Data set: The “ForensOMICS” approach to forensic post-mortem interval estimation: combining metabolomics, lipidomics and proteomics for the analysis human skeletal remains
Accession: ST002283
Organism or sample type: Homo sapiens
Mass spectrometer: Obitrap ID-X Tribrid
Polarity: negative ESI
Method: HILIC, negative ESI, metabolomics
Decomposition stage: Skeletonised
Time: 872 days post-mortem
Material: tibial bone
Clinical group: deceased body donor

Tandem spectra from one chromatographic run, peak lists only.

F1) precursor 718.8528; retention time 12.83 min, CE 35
83.896|14
104.864|19
120.102|15
129.144|14
174.956|100
192.923|13
206.217|15
242.930|15
242.943|24
310.930|23
378.918|28
446.906|21
501.803|13
612.214|13

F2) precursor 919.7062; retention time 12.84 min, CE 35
212.189|1
335.276|1
610.510|3
628.519|2
741.604|21
742.526|1
742.607|100
781.809|1
874.702|32

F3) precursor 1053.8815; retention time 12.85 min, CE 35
117.101|3
118.157|2
119.841|2
123.980|2
130.049|3
155.178|3
185.947|3
248.958|3
300.675|4
315.759|3
407.445|4
551.449|4
555.484|4
597.760|4
928.808|3
996.811|5
1016.275|4
1053.881|100

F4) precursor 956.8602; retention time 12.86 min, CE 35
108.991|31
109.089|28
111.986|26
121.094|30
121.149|30
227.804|35
269.948|40
281.247|100
445.708|45
664.624|50
820.175|45
870.020|56
910.646|99

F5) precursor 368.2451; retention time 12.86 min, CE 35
210.095|22
212.778|21
224.076|26
239.930|20
242.190|23
296.097|28
324.091|100

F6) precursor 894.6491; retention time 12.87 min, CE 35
110.845|53
199.832|83
242.898|86
334.171|88
461.258|100
779.430|90

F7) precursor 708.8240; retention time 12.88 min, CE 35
98.135|36
105.118|29
164.927|75
174.956|100
199.812|30
266.214|35
266.988|32
286.269|30
305.681|33
368.890|68
406.436|30
433.451|33
543.560|32
587.153|37

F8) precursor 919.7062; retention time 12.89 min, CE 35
240.263|1
413.936|1
511.668|1
610.511|3
741.605|20
742.607|100
760.615|2
816.522|2
874.703|39

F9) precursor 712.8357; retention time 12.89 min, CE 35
98.040|10
104.083|10
114.106|10
164.846|12
171.205|9
174.956|51
215.985|11
286.249|11
304.914|100
372.902|25
398.950|12
440.889|19
461.690|12
473.780|11

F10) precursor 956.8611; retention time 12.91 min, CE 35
98.954|43
104.905|45
104.909|41
107.070|44
113.907|38
277.964|63
281.246|100
302.351|53
313.743|60
394.350|61
410.423|58
454.392|65
564.514|72
911.650|100

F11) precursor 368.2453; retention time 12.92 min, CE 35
185.151|39
191.224|44
224.076|87
296.096|65
297.971|44
324.092|100

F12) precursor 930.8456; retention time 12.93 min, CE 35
104.953|50
106.060|63
124.012|60
148.948|75
169.126|66
176.894|64
245.169|86
254.913|81
333.658|85
396.998|84
603.935|90
605.984|92
618.981|97
649.379|100
687.831|94

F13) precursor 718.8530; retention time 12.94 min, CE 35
109.969|22
174.949|21
174.956|100
241.276|27
242.943|40
244.193|26
394.295|24
401.341|23
403.909|21
407.413|24
483.676|28
656.669|30

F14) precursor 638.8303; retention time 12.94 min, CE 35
90.893|26
112.023|21
124.992|26
174.955|90
181.128|23
199.896|22
225.994|34
273.972|24
297.304|23
304.913|100
310.846|25
434.870|64
540.075|26
551.654|27
556.687|23
568.378|25
606.099|24

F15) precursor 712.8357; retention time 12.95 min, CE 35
82.869|14
104.904|16
174.956|40
304.915|100
335.847|12
372.902|21
440.891|22
508.303|13
598.917|12

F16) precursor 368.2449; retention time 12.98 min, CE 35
86.992|29
224.075|34
296.097|58
324.092|100

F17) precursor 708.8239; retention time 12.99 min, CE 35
83.894|31
135.919|33
164.927|67
174.956|100
240.263|29
275.053|31
300.903|36
306.712|32
313.959|30
389.204|28
593.696|37
620.780|39
632.077|35

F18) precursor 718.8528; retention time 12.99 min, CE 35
116.942|21
174.956|100
177.117|20
178.870|19
242.944|58
310.930|41
378.917|31
420.900|23
423.880|20
570.530|22
672.362|38

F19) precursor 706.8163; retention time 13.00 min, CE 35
94.122|31
97.926|31
104.913|32
174.956|75
189.880|41
301.346|33
304.915|100
319.862|32
434.874|54

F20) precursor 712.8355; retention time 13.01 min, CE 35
85.120|11
120.998|10
146.961|14
174.956|52
297.099|11
304.915|100
372.902|23
469.473|11

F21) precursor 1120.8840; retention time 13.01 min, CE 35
182.084|8
187.207|9
190.962|9
302.297|10
362.291|10
575.130|9
579.351|10
941.780|22
942.783|100

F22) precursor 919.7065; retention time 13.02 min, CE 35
364.322|1
434.001|1
471.985|1
609.509|2
610.512|2
628.524|1
686.390|1
741.605|19
742.526|1
742.544|1
742.607|100
802.100|1
874.704|39

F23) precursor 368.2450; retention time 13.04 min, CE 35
69.101|32
133.928|34
224.076|94
260.311|42
296.097|39
318.061|37
324.093|100
327.002|37

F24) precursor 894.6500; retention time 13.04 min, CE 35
155.836|53
162.949|59
195.808|59
260.253|61
268.243|62
305.116|66
362.348|71
486.297|100
541.002|79
550.112|88
785.934|79
874.888|73

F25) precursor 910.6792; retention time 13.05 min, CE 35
104.882|50
104.886|56
112.962|47
122.855|60
139.120|64
143.028|50
216.138|69
281.837|76
420.902|88
626.161|100
754.618|88

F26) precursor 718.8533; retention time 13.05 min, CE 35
174.956|100
192.934|21
230.202|23
242.943|41
304.914|26
310.931|48
345.396|24
378.920|64
443.212|22

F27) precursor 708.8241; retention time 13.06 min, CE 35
130.889|30
147.071|32
164.927|75
174.956|100
298.221|33
368.889|67
371.695|36
438.979|32
488.695|32
492.758|33
597.510|32

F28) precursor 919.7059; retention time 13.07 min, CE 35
609.505|1
610.509|1
628.518|2
741.603|22
742.606|100
873.695|1
874.703|47

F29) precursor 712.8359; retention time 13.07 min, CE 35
89.084|12
119.867|14
143.139|13
174.956|59
175.790|14
181.830|12
200.803|12
246.162|14
256.109|13
304.915|100
311.728|14
401.435|14
440.890|24
508.879|16
653.298|14

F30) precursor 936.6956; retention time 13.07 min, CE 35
98.871|39
110.948|48
143.886|71
171.846|56
245.206|89
251.318|79
280.860|83
528.047|82
581.134|95
683.571|100
781.809|86
799.571|80
932.691|83

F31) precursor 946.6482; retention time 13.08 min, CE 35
99.127|52
100.903|41
112.985|100
317.781|85
354.792|74
461.523|91

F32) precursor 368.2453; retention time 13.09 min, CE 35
296.096|60
301.235|44
310.034|42
324.092|100

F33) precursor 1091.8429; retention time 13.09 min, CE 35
104.927|68
110.116|37
136.102|56
248.122|70
293.035|68
447.143|82
646.690|70
702.540|100
908.084|78

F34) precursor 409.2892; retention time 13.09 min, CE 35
71.470|12
78.268|12
101.942|12
107.041|12
109.260|13
116.749|12
147.290|17
147.299|22
147.309|52
147.319|40
147.329|22
147.338|12
173.406|100
186.092|12
188.746|12
198.373|12
234.358|12
290.617|13

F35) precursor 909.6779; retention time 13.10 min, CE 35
138.967|46
166.122|49
181.173|50
217.781|68
286.139|56
306.932|54
344.119|63
410.370|63
445.678|71
742.607|100

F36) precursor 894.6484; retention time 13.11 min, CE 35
137.890|64
270.812|86
306.104|88
415.503|97
509.579|98
571.826|95
845.128|100

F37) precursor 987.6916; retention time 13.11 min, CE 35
112.985|5
127.127|2
140.998|2
158.069|2
161.179|2
174.184|2
212.871|2
687.489|4
814.500|2
941.780|100

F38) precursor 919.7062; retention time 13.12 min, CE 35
278.846|1
364.813|1
609.508|3
610.508|3
627.517|1
628.520|2
685.203|1
741.604|22
742.606|100
760.615|2
874.702|49
874.801|2

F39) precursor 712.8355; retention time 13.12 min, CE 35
97.955|14
119.868|13
174.956|63
304.914|100
339.226|16
372.900|24
440.890|27
577.409|14
632.553|14

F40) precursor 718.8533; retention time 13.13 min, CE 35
97.123|18
134.035|16
146.962|18
163.173|16
174.956|100
225.224|17
242.944|45
262.128|17
274.847|16
310.931|24
315.826|17
378.919|30

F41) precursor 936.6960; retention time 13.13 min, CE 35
95.858|4
107.977|4
172.091|6
172.202|6
205.940|7
245.151|7
249.140|8
267.298|8
436.756|9
731.074|8
759.524|13
770.534|8
891.620|100

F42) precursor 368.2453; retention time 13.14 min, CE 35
68.024|60
70.903|62
104.925|83
184.822|65
296.097|100
324.092|77

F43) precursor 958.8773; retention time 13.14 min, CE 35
115.913|19
119.125|14
190.916|19
281.247|100
367.811|22
628.286|23
898.271|25

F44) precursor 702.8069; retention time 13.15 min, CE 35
146.145|32
163.122|36
164.927|86
174.956|71
230.099|40
294.884|60
304.914|100
317.298|36
430.829|44
430.861|43
447.131|36
450.732|39

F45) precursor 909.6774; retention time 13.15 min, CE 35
93.087|61
94.882|54
100.931|55
104.854|62
106.909|68
107.017|69
122.042|76
125.908|70
160.835|87
176.024|93
191.793|100
196.165|93
301.311|96
576.456|100

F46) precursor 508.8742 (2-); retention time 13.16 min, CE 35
103.041|2
108.766|2
112.840|2
118.509|2
146.960|4
173.401|16
173.411|14
174.955|52
230.107|4
304.912|100
324.606|4
356.579|4
372.900|12
396.105|4
440.887|4
449.558|4
576.766|4
702.158|3

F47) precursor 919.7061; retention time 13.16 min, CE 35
241.846|1
245.731|1
610.511|3
702.231|1
741.605|21
742.607|100
760.619|1
874.703|43
874.800|2

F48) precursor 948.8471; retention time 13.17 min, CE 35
100.022|32
105.142|36
110.007|37
124.915|50
175.092|52
198.881|54
314.270|63
359.118|60
360.287|53
440.831|63
653.013|63
770.643|100
890.918|74

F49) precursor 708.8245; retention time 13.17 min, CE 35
85.864|32
128.147|38
164.927|82
174.956|100
232.914|77
300.903|49
368.889|49
390.752|42
648.405|39
672.551|40

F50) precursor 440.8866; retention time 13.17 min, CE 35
146.960|31
157.893|5
174.955|100
192.909|4
198.185|4
212.786|4
304.913|77
403.412|4

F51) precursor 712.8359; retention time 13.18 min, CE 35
102.932|13
103.881|14
104.854|13
104.890|20
174.956|67
180.039|13
187.838|12
304.914|100
372.901|18
388.217|13
534.670|15
558.312|14
654.701|14
704.083|14

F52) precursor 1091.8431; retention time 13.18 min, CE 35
122.100|63
130.124|52
163.146|69
236.115|78
299.285|82
326.941|85
479.141|77
480.431|75
498.271|100
539.527|77
807.309|80
920.263|85
964.621|87

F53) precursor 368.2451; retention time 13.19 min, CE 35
112.070|41
172.948|41
224.076|47
296.096|53
299.772|48
322.042|38
324.092|100
355.365|49

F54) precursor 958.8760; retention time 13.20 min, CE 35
102.042|12
104.901|17
113.058|15
185.223|21
222.981|20
241.985|19
281.247|100
407.388|23
450.982|22
451.425|22
485.581|24
744.259|24
808.911|26
915.783|23

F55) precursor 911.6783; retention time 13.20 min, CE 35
94.944|42
111.088|52
119.116|46
263.154|74
272.898|74
663.038|100
762.573|90

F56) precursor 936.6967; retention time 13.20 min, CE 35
107.088|6
108.934|7
127.969|7
148.836|8
875.593|14
891.074|11
891.621|100

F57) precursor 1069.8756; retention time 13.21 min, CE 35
104.860|8
140.882|8
225.818|10
233.153|100
237.080|11
359.932|13
531.108|12
609.419|14
718.677|14
784.547|13
891.622|33
933.671|16
941.777|26
1023.730|49

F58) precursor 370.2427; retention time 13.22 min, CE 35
61.915|33
64.903|28
109.003|29
112.985|100
120.895|29
122.859|33
131.064|28
294.034|36
314.658|34

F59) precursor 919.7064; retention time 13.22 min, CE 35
325.987|1
353.976|1
413.486|1
488.169|1
569.893|1
609.508|2
610.510|3
628.521|1
741.605|23
742.607|100
760.622|1
874.703|43

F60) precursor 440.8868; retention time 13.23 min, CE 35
88.125|4
146.960|32
148.088|4
174.955|100
267.058|4
304.912|76
315.043|4
322.760|6
353.297|4
403.901|4
424.243|5

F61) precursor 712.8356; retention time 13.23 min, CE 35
131.133|11
143.957|12
174.956|62
201.043|12
230.287|12
287.162|12
304.915|100
371.902|15
372.902|25
440.888|20
622.865|13

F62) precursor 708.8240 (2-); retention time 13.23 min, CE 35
122.334|8
170.586|8
173.403|100
173.413|21
174.955|22
203.068|8
210.843|9
226.045|9
226.646|9
236.108|10
368.888|17
372.671|10
504.863|14
803.249|10
943.906|12
975.119|10

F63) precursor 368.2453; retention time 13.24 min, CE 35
188.778|44
224.076|59
241.193|45
268.066|61
324.092|100

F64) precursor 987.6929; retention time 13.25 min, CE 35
112.985|4
118.964|2
149.123|2
163.027|2
165.963|2
391.376|2
458.289|2
574.626|3
687.489|3
819.584|3
923.773|3
941.780|100

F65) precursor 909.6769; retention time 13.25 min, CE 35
104.862|47
129.903|64
240.903|83
245.986|79
262.215|77
305.168|94
321.936|100
335.689|80
359.864|92
364.062|86
410.661|81
696.620|99

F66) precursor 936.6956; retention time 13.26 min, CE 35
104.120|46
116.109|59
154.878|78
332.962|83
415.326|94
614.567|100
778.042|91

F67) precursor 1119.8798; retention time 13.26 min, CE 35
117.961|5
133.851|4
149.125|5
161.935|5
271.706|6
424.006|6
440.225|8
643.662|7
645.495|9
941.780|100
1055.866|8

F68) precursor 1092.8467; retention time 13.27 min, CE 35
126.969|67
134.862|82
215.007|85
224.829|94
228.076|89
329.692|100
416.727|96

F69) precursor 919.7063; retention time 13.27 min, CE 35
480.874|1
609.507|2
610.511|3
628.521|2
686.402|1
709.949|1
741.604|22
742.606|100
791.046|1
874.703|43

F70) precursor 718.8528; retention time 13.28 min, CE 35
113.976|21
174.956|100
224.061|21
234.776|20
242.944|41
252.990|21
310.932|58
334.074|21
410.014|20
458.670|27

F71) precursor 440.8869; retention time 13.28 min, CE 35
100.881|5
104.947|5
146.960|37
174.955|100
227.988|5
304.913|78
340.267|5

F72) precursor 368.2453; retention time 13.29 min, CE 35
62.957|45
157.994|36
163.037|36
218.201|38
224.076|71
287.952|42
296.096|80
324.091|100

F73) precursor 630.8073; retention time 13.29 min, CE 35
104.929|36
109.881|36
134.159|37
164.927|100
174.955|65
206.215|33
209.823|38
234.018|47
265.325|37
290.873|38
375.178|37
506.420|36
557.716|40

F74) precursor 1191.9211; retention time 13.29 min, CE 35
142.181|14
154.906|14
174.123|18
218.140|17
300.860|20
354.169|22
557.156|20
590.683|21
667.882|22
1013.819|100
1047.171|19
1055.865|73
1066.639|22
